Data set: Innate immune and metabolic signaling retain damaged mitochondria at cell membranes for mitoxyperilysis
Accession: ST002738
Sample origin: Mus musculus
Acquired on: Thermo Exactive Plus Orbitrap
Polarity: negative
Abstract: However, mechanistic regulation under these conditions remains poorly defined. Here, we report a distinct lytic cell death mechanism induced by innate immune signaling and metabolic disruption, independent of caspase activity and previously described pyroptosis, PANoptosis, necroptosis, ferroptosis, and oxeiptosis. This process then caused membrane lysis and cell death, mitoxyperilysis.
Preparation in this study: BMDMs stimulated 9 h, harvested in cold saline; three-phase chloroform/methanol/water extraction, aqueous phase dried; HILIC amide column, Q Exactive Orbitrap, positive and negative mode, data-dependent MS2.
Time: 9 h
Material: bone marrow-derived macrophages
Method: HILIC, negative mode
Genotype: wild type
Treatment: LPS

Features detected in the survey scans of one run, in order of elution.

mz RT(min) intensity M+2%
590.6993 20.13 1.5e5 -
648.6948 20.13 1.3e5 -
581.1769 20.13 1.2e5 -
182.0435 20.13 1.0e5 -
357.1892 20.13 1.0e5 -
659.6847 20.13 9.0e4 -
233.9787 20.13 8.6e4 -
154.0510 20.13 8.2e4 -
184.0615 20.13 7.8e4 -
156.9253 20.13 7.8e4 -
301.0515 20.13 6.1e4 -
71.0135 20.13 5.8e4 -
250.0460 20.13 5.0e4 -
143.0347 20.13 4.3e4 -
629.7164 20.17 5.2e5 -
171.0276 20.17 3.4e5 -
328.1490 20.17 3.2e5 -
143.9913 20.17 3.1e5 -
236.0651 20.17 3.0e5 -
288.1311 20.17 7.1e4 -
888.2891 20.17 6.2e4 -
202.1197 20.17 6.1e4 -
260.9982 20.17 4.9e4 -
119.0349 20.17 4.1e4 -
319.0944 20.21 4.5e4 -
182.0589 20.21 4.4e4 -
89.0243 20.26 1.0e6 -
746.2858 20.26 7.1e5 -
298.1382 20.26 2.2e5 -
134.8662 20.26 2.2e5 -
458.2368 20.26 1.9e5 -
301.1628 20.26 1.9e5 -
342.1396 20.26 1.8e5 -
803.2784 20.26 8.5e4 -
215.0514 20.26 6.2e4 -
61.9879 20.30 4.4e5 -
769.2632 20.30 3.2e5 -
94.9250 20.30 3.2e5 -
782.2641 20.30 3.0e5 -
650.7219 20.30 2.4e5 -
154.9283 20.30 2.1e5 -
230.1257 20.30 1.6e5 -
118.0510 20.30 1.3e5 -
230.9799 20.30 1.1e5 -
559.7235 20.30 1.0e5 -
701.2467 20.30 9.6e4 -
104.0353 20.30 9.1e4 -
469.1675 20.30 8.1e4 -
146.9831 20.30 6.8e4 -
212.0208 20.30 5.9e4 -
752.7556 20.30 5.6e4 -
215.0327 20.30 5.0e4 -
216.1354 20.34 9.2e5 -
92.9280 20.34 4.9e5 -
145.0619 20.34 2.1e5 -
119.9471 20.34 1.1e5 -
173.0043 20.34 8.7e4 -
250.9813 20.34 6.3e4 -
296.1227 20.38 2.1e5 -
479.6856 20.38 1.6e5 -
208.9346 20.38 1.1e5 -
371.1047 20.38 4.8e4 -
741.2536 20.38 4.6e4 -
221.0601 20.42 2.1e5 -
260.1250 20.42 1.5e5 -
203.1038 20.42 1.4e5 -
237.0913 20.42 1.4e5 -
136.8621 20.42 7.1e4 -
792.2750 20.42 6.7e4 -
337.0009 20.42 6.4e4 -
530.1722 20.46 8.3e5 -
162.8393 20.46 6.7e5 -
836.9574 20.46 4.3e5 -
239.0166 20.46 3.4e5 -
566.6945 20.46 2.0e5 -
791.7737 20.46 1.7e5 -
164.8362 20.46 1.6e5 -
856.5026 20.46 1.5e5 -
293.1757 20.46 1.2e5 -
791.5232 20.46 9.4e4 -
635.6185 20.46 6.6e4 -
198.9832 20.46 4.4e4 -
742.2201 20.50 9.9e5 29
557.1787 20.50 5.3e5 -
607.7018 20.50 2.8e5 -
280.0355 20.50 1.7e5 -
706.2428 20.50 1.6e5 -
766.2663 20.50 1.4e5 -
587.1835 20.50 1.2e5 -
503.1614 20.50 1.1e5 -
625.6919 20.50 1.1e5 -
548.1716 20.50 9.8e4 -
545.1714 20.50 8.6e4 -
191.0825 20.50 6.9e4 -
864.9540 20.50 6.6e4 -
527.1665 20.50 6.2e4 -
248.9347 20.50 5.3e4 -
130.0874 20.50 5.1e4 -
687.1993 20.50 4.7e4 -
326.1445 20.50 4.1e4 -
531.6907 20.54 3.8e5 -
596.2312 20.54 1.9e5 -
218.0354 20.54 1.5e5 -
287.1471 20.54 9.8e4 -
282.0650 20.54 6.7e4 -
804.2216 20.54 6.0e4 -
383.1196 20.54 5.5e4 -
774.5947 20.54 4.1e4 -
220.0324 20.54 4.0e4 -
146.0460 20.58 7.5e5 -
174.9470 20.58 4.2e5 -
132.0303 20.58 1.8e5 -
498.6808 20.58 1.8e5 -
196.9943 20.58 1.4e5 -
656.3278 20.58 1.2e5 -
229.0118 20.58 1.0e5 -
638.5466 20.58 7.1e4 -
299.0060 20.58 7.0e4 -
120.0125 20.58 6.4e4 -
894.8124 20.58 5.4e4 -
308.0723 20.58 4.4e4 -
505.9882 20.58 4.4e4 -
534.0765 20.62 1.2e5 -
192.9586 20.62 7.1e4 -
174.9924 20.62 4.0e4 -
273.1567 20.67 5.1e5 -
346.0559 20.67 3.1e5 -
552.7140 20.67 2.9e5 -
700.2372 20.67 7.7e4 -
854.6318 20.67 7.6e4 -
213.0170 20.67 4.1e4 -
845.0530 20.67 4.0e4 -
116.9286 20.67 4.0e4 -
232.1303 20.71 4.6e5 -
398.1304 20.71 1.1e5 -
422.1781 20.71 1.1e5 -
307.0799 20.71 1.1e5 -
706.5749 20.71 9.9e4 -
815.6328 20.71 9.3e4 -
194.9465 20.71 8.0e4 -
842.2913 20.71 6.4e4 -
560.2025 20.71 6.4e4 -
706.9091 20.71 6.0e4 -
171.0064 20.71 5.9e4 -
864.6194 20.71 5.7e4 -
739.9242 20.71 5.5e4 -
686.2336 20.71 5.2e4 -
275.0171 20.71 4.7e4 -
211.0013 20.71 4.2e4 -
776.0322 20.71 4.2e4 -
111.0089 20.75 7.9e5 -
494.6726 20.75 6.0e5 -
621.2035 20.75 3.7e5 -
323.0286 20.75 2.9e5 -
202.1198 20.75 1.9e5 -
729.7215 20.75 1.7e5 -
600.1963 20.75 1.5e5 -
173.0092 20.75 1.4e5 -
482.2542 20.75 1.1e5 -
168.9908 20.75 1.0e5 -
266.0338 20.75 9.5e4 -
176.9360 20.75 8.6e4 -
323.0984 20.75 8.6e4 -
250.0389 20.75 8.4e4 -
671.2094 20.75 8.3e4 -
288.1311 20.75 6.4e4 -
174.0408 20.75 4.9e4 -
166.9752 20.75 4.8e4 -
835.2870 20.75 4.8e4 -
247.0570 20.75 4.2e4 -
129.0195 20.79 9.7e5 -
680.7336 20.79 7.3e5 -
85.0293 20.79 7.3e5 -
184.9858 20.79 6.1e5 -
117.0194 20.79 4.7e5 -
698.7217 20.79 4.2e5 -
115.0038 20.79 2.6e5 -
147.0300 20.79 1.5e5 -
579.1913 20.79 9.2e4 -
195.0511 20.79 6.7e4 -
574.0560 20.79 6.1e4 -
883.6616 20.79 4.9e4 -
471.2624 20.79 4.6e4 -
93.0346 20.79 4.1e4 -
233.0778 20.79 4.1e4 -
125.8993 20.83 2.4e5 -
710.7439 20.83 1.5e5 -
298.1383 20.83 1.1e5 -
271.9984 20.83 1.1e5 -
96.9602 20.83 1.1e5 -
567.7205 20.83 9.7e4 -
132.9464 20.83 9.4e4 -
772.2787 20.83 7.7e4 -
598.2831 20.83 6.2e4 -
772.0272 20.83 5.3e4 -
796.9459 20.83 5.2e4 -
314.1123 20.83 4.9e4 -
672.2286 20.83 4.0e4 -
731.7490 20.87 5.0e5 -
100.0404 20.87 8.7e4 -
